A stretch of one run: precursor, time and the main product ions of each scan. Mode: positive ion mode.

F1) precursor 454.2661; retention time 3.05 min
70.0666=7 86.0954=6 127.0857=28 155.0803=55
156.0837=5 169.0962=2 169.1322=3 187.1071=100
188.1102=10 197.1260=3 215.1374=7 240.1679=4
268.1641=3

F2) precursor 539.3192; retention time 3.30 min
70.0658=10 127.0867=9 141.1022=16 142.1076=3
153.1014=10 155.0815=51 156.0848=5 169.0962=28
170.1032=3 171.1147=4 181.0978=10 183.1480=4
211.1434=3 217.1532=5 224.1378=17 225.1440=4
229.1518=7 240.1697=7 252.1340=100 253.1359=13
254.1387=3 268.1671=12 295.1758=51 296.1803=9
323.1708=96 324.1744=16 325.1768=4 351.1992=4
385.2438=13 386.2459=3 394.2440=9 422.2412=13
423.2428=4 539.3196=2

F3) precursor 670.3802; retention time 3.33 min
172.0714=9 185.1648=20 187.1074=100 188.1097=13
213.1586=23 214.1612=7 226.1136=6 243.1462=6
244.1298=15 267.2020=14 271.1422=23 272.1227=45
273.1273=6 343.1947=10 357.2228=7 370.2060=7
371.1940=13 384.2252=26 385.2099=31 386.2096=13
438.2739=7 455.2960=12 456.2832=30 483.2910=16
484.2787=27 622.0280=42 623.0266=9

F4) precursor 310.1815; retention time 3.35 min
70.0665=7 84.0796=3 98.0971=8 110.0707=100
111.0724=6 122.0718=3 127.1243=3 136.0855=6
155.1170=16 167.0914=14 178.0611=8 181.1064=6
183.1123=16 184.1166=3 193.1089=8 195.0866=4
221.1015=6 229.1518=9 231.1213=2 264.1082=3
277.1295=3 292.1777=6

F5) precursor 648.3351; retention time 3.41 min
136.0759=17 171.1131=6 187.1067=100 188.1101=12
188.1383=5 193.0954=16 219.1145=9 220.1156=7
221.0924=13 242.1445=6 247.1051=12 258.1461=9
321.1545=19 322.1588=5 334.1728=6 349.1474=13
360.1827=8 391.1903=8 417.2169=6 434.2425=21
435.2503=10 462.2371=20 463.2390=9

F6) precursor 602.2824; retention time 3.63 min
86.0982=6 127.0498=6 136.0747=100 137.0717=7
182.0798=5 249.1541=12 290.1151=27 291.1129=11
295.1590=10 308.1242=16 599.2932=7

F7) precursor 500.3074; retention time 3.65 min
70.0660=10 72.0795=4 112.0374=2 145.0968=4
155.0801=14 169.0955=5 173.0908=10 183.1514=4
197.1288=3 209.1252=2 215.1373=6 229.1541=100
230.1574=15 254.1488=6 263.1377=2 328.2169=2

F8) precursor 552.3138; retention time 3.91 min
70.0661=13 110.0708=73 127.0860=20 132.1008=17
141.1023=15 155.0805=85 159.0749=14 178.1324=13
187.1443=12 215.1380=30 223.1540=65 228.1333=41
233.1490=46 238.1184=14 251.1497=61 252.1516=15
256.1278=65 272.1594=32 275.1607=13 282.1853=10
290.1709=13 341.2155=12 347.1816=45 348.1761=11
365.1950=60 366.1964=19 369.2111=44 387.2236=82
388.2304=20 413.2775=11 450.2812=31 478.2808=41
479.2805=18 521.3197=17 549.3116=100 550.3199=40

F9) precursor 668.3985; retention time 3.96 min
169.0948=10 173.1284=22 187.1065=100 188.1098=6
201.1230=29 202.1232=5 211.1422=7 229.1670=5
258.1436=11 282.1779=9 314.2055=14 355.1961=48
356.2008=6 369.2127=5 411.2594=7 468.2865=6
482.3010=12 622.0291=56 623.0263=8 668.3945=6

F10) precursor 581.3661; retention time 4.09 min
70.0662=11 132.1019=5 141.1018=41 157.1325=12
169.0963=66 170.0991=10 183.1482=95 184.1498=7
185.1293=16 203.1385=18 211.1433=100 212.1474=10
238.1506=6 266.1512=60 267.1531=7 282.1805=67
283.1835=10 300.1911=6 316.2191=9 351.2391=19
379.2338=26 380.2362=15 413.2762=80 414.2782=15
450.2714=16 581.3635=5

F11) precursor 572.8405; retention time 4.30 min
70.0658=13 98.0969=4 101.0691=12 141.1011=24
141.1354=4 169.0970=37 169.1328=13 173.0918=85
174.0937=8 181.0984=9 183.1453=4 186.1234=14
197.1279=100 198.1293=6 209.0917=13 210.0907=4
211.1449=4 240.1682=11 268.1649=15 268.2004=14
269.1642=5 269.2086=5 282.1820=10 283.1395=10
284.1232=6 296.1943=68 297.1568=36 297.2019=13
298.1626=5 365.2173=5 381.2859=8 409.2836=34
410.2796=5 436.2542=5 506.3418=6 564.3104=6

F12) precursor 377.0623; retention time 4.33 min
150.0539=11 151.0348=3 151.0626=15 152.0664=3
167.9948=8 193.0727=10 254.0126=4 268.0395=11
282.0000=3 300.0149=100 301.0153=13 302.0135=8
359.0512=10

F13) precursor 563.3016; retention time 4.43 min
70.0659=13 115.0846=7 143.0802=20 169.0980=4
169.1332=11 213.0873=20 214.1193=25 215.1189=7
229.1548=100 230.1569=18 240.1376=6 285.1523=9
332.1601=9 360.1580=10 417.1812=7 431.1893=5
514.2265=4

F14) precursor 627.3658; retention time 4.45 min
86.0970=10 129.1034=6 169.0942=7 173.0910=47
174.0941=7 197.1277=8 199.1797=25 227.1759=23
229.1510=17 230.1569=9 252.1669=6 266.1465=8
270.1795=9 283.1416=6 284.1632=15 284.1953=24
285.2012=8 297.1539=12 355.2692=18 383.2637=16
491.2210=8 542.0135=8 624.0352=100 625.0380=15

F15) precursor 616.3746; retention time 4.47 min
141.1022=19 169.0976=31 173.0910=100 186.1243=14
199.1783=40 209.0936=17 227.1732=17 268.1662=22
270.1812=16 283.1381=16 284.1237=14 284.1924=23
297.1524=60 338.2422=13 351.9624=16 355.2601=14
383.2599=30 393.9726=22 413.9787=20 415.9732=24
438.2637=12 455.9893=24 475.9945=49 477.9884=67
540.0083=98 554.2047=13 558.0217=44

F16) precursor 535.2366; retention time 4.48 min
120.0787=19 136.0742=6 150.0539=5 151.0618=7
183.1499=6 197.1281=7 215.1366=11 300.1138=5
350.1481=15 364.1429=12 372.6547=18 373.1498=29
374.1545=8 393.1800=8 405.1643=5 405.6627=11
414.1730=64 414.6682=69 415.1699=23 415.6682=11
428.1631=8 428.6658=11 437.1786=64 437.6779=27
438.1779=12 476.6972=9 477.1880=26 477.6935=10
478.1917=7 485.7039=88 486.2049=47 486.7038=21
512.2336=6 521.2344=6 526.7225=5 535.2369=100

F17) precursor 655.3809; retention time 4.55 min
146.0949=4 169.1333=24 181.0973=2 203.1173=12
204.1176=2 229.1545=41 230.1571=4 231.1122=100
232.1154=13 252.1706=9 280.1635=3 300.1695=3
328.1652=31 329.1692=6 399.2385=41 400.2413=12
427.2338=24 428.2369=5 655.3799=3

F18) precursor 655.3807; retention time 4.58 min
70.0684=2 146.0963=2 153.1018=2 169.1322=17
170.1330=3 197.1267=3 203.1168=15 204.1203=3
229.1546=40 230.1540=4 231.1115=100 232.1162=16
233.1191=2 249.1215=4 252.1694=8 280.1668=3
300.1678=5 328.1638=27 329.1712=6 399.2393=39
400.2439=8 427.2329=14 428.2366=4 655.3819=3

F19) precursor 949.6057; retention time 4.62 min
169.0964=13 187.1071=18 240.1707=5 268.1640=36
270.1796=24 282.1802=7 284.1918=9 353.2526=8
355.2718=26 356.2675=5 381.2520=26 383.2661=56
384.2651=5 438.2718=6 454.2662=54 455.2724=12
468.3547=16 480.3152=7 494.3356=12 496.3499=40
497.3456=10 537.3381=7 538.3433=6 551.3572=15
567.3506=7 593.3986=5 650.4222=29 651.4235=8
664.4428=25 665.4478=11 735.5160=17 736.5149=9
763.5072=100 764.5101=39 765.5110=12 949.6041=50

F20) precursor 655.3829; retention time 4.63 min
146.0962=2 153.1007=2 169.1334=21 170.1367=2
181.0963=3 203.1174=13 204.1201=3 229.1542=36
230.1583=6 231.1123=100 232.1153=15 252.1704=8
280.1632=2 300.1700=3 328.1650=27 329.1694=7
399.2392=37 400.2437=11 427.2342=17 428.2367=5
655.3792=3

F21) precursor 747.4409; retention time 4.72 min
129.1019=12 136.0749=47 155.0818=42 169.0965=25
186.1233=13 187.1054=9 193.0964=11 199.1795=23
221.0907=12 227.1756=28 268.1651=26 270.1811=27
281.1477=24 282.1562=16 284.1959=34 290.1474=27
297.1584=52 298.1573=14 318.1432=40 355.2689=21
381.2510=25 383.2657=56 384.2646=16 435.2238=100
436.2303=47 451.2270=9 468.3521=10 496.3527=21
551.3563=11 564.3148=18 614.2883=10 650.4209=16
664.4412=12 731.3692=21 732.3862=12 735.5223=12

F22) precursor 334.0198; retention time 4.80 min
123.0442=4 197.0747=5 227.0303=5 255.0340=49
256.0387=6 257.0326=8 288.0138=100 289.0170=13
290.0119=8 298.1023=4 299.1094=5

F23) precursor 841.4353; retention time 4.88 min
70.0671=6 120.0810=4 143.0803=10 169.1326=13
187.0708=7 197.1264=5 213.0878=9 214.1154=5
227.1025=5 229.1540=100 230.1573=13 284.1214=5
285.1577=5 326.1747=4 356.1939=5 360.1537=6
417.1742=9 514.2093=5 585.3038=14 613.2997=13
614.2988=6 651.3297=8 651.6688=8 675.0110=5
675.3385=5 684.3301=6 698.6793=5 699.0185=8
699.3565=6 722.3665=4 722.6992=8 746.0424=4
746.3851=6 770.0576=6 793.7297=5 841.4370=7

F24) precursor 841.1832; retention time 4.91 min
70.0655=4 143.0803=4 155.0811=11 169.1350=9
187.0619=4 213.0851=12 214.1188=7 229.1543=100
230.1576=7 239.1031=10 285.1634=6 288.1168=11
328.1960=5 360.1549=12 373.2262=5 386.1737=7
403.2056=4 417.1773=12 514.2207=5 585.3058=16
613.2936=11 614.2975=4 627.6515=6 627.9966=4
628.3212=4 651.3307=7 651.6586=6 651.9762=4
675.0163=5 699.0184=4 699.3594=4 722.3699=5
722.6967=4 755.3741=5 769.7156=6 817.4150=5

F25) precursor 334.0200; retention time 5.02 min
166.9826=5 227.0394=7 255.0345=38 256.0355=10
257.0415=4 288.0143=100 289.0135=12 290.0135=11

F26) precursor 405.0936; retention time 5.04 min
122.0585=2 150.0545=6 151.0353=4 151.0624=18
167.9917=5 193.0726=6 254.0087=3 268.0423=9
269.0459=2 282.0004=4 300.0141=100 301.0170=21
302.0102=7 359.0525=16 360.0518=3

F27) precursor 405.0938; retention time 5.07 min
146.0977=4 150.0536=14 151.0611=15 167.9951=5
193.0724=8 268.0424=6 282.0071=4 300.0148=100
301.0180=14 302.0113=15 359.0489=13

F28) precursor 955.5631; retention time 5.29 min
169.0988=11 173.0919=100 186.1236=12 187.1089=15
240.1698=13 268.1668=21 269.1643=17 283.1389=13
284.1253=13 297.1544=95 298.1549=17 300.1942=10
301.1491=10 338.2045=29 381.2490=24 409.2861=14
437.2726=27 438.2755=20 452.2119=10 468.2820=25
469.2418=82 470.2416=23 506.2923=10 509.3368=11
524.3068=52 525.3093=21 537.3395=27 538.3384=13
564.3102=16 624.3663=18 650.4286=30 736.3997=28
737.4041=11 737.4558=10 849.4882=10 904.5501=11

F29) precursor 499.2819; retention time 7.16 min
120.9651=4 164.0063=4 195.0037=9 339.2889=34
340.2880=4 361.2703=3 379.2782=7 441.2338=12
459.2474=100 460.2541=11 475.2155=13

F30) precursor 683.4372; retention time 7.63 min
683.3392=5 683.4355=100

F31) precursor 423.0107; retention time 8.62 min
121.0108=36 122.0116=2 177.9747=4 223.0439=80
224.0488=15 225.0411=5 255.9736=2 256.0234=100
257.0261=14 258.0201=7

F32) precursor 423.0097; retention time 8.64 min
121.0099=37 123.0041=3 177.9749=3 223.0436=86
224.0488=16 225.0412=2 256.0234=100 257.0285=12
258.0201=8

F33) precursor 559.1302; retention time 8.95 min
223.0623=8 224.0644=3 225.0591=5 226.0468=2
227.0382=5 285.0102=2 287.0039=2 299.0619=4
301.0581=4 302.0629=2 355.0743=2 356.0747=3
357.0678=9 358.0679=4 361.0270=1 373.1038=3
559.1312=100

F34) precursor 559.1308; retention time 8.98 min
203.9941=5 223.0632=7 224.0636=5 225.0468=6
226.0399=6 227.0403=4 285.0114=4 299.0625=7
301.0532=6 303.0540=4 356.0691=4 357.0644=10
373.1038=4 559.1312=100

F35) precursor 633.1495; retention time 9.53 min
91.0573=1 167.0611=1 223.0628=9 224.0628=2
225.0505=4 226.0431=2 227.0392=3 268.9939=1
281.0477=1 283.0422=2 285.0099=4 286.0086=2
287.0066=4 288.0124=2 299.0610=7 300.0599=5
301.0570=7 302.0571=1 303.0167=1 303.0580=1
355.0681=8 356.0687=6 357.0704=14 358.0663=4
359.0294=2 360.0241=1 361.0287=4 371.0989=2
372.0987=1 373.0990=4 374.0961=1 375.0826=1
430.0868=1 431.0886=2 432.0827=1 633.1488=100

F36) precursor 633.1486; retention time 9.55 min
167.0571=3 223.0626=15 224.0626=6 225.0605=7
226.0458=3 227.0398=3 270.9734=2 281.0496=2
283.0453=3 285.0043=7 287.0047=6 297.0819=4
299.0583=8 300.0629=4 301.0595=11 302.0631=4
355.0695=9 356.0705=8 357.0681=18 358.0637=5
360.0304=4 361.0257=7 372.0990=6 373.0989=6
375.0750=2 431.0890=2 633.1489=100

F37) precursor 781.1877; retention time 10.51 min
91.0578=1 167.0547=2 184.0719=2 223.0630=8
224.0642=3 225.0428=4 225.0618=3 226.0528=2
227.0432=1 281.0500=2 282.0558=1 283.0347=1
285.0107=7 286.0095=2 287.0080=3 299.0617=9
300.0606=5 301.0622=8 302.0609=1 355.0698=17
356.0671=10 357.0667=15 358.0670=4 359.0286=6
360.0294=5 361.0261=7 362.0277=3 371.1013=4
372.1057=3 373.0955=7 429.0919=2 430.0874=3
431.0858=3 432.0889=1 446.1178=1 781.1880=100

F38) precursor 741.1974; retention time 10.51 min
73.0480=7 147.0653=7 149.0433=28 167.0545=33
168.0532=10 221.0863=6 225.0419=39 226.0425=11
227.0359=4 239.0937=39 240.0938=9 266.9930=5
281.0499=20 282.0540=9 285.0114=9 299.0613=100
300.0611=31 301.0574=13 341.0177=7 343.0046=4
344.9769=19 355.0682=20 356.0652=10 357.0595=6
359.0279=68 360.0233=19 361.0275=12 415.0351=33
416.0349=9 417.0312=4 429.0866=10 503.1049=7
504.1137=4

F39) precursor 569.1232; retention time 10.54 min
105.0675=5 133.0974=4 147.1170=15 148.1237=4
161.1303=8 166.9850=7 167.9920=49 168.9924=7
199.9144=4 199.9641=100 200.9666=10 201.1634=8
201.9603=11 203.1790=27 204.1851=4 235.1514=11
236.1524=5 283.2751=4 429.3315=4

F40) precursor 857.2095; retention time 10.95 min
225.0585=2 283.0233=3 285.0075=2 287.0038=2
299.0613=3 300.0650=4 301.0611=3 355.0691=4
356.0705=4 357.0693=9 358.0669=3 359.0251=3
359.0681=3 360.0290=2 361.0227=4 373.0991=5
855.2067=100 857.2076=58

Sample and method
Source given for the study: food metagenome
MS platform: maXis
Study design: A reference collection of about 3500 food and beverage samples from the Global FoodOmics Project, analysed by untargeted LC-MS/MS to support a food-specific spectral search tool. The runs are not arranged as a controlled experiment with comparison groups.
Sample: method: C18 RP-UHPLC, Bruker maXis Impact Q-TOF, positive mode LC-MS/MS; material: food and beverage; extract: ethanol
Title: Global Foodomics dataset 3500
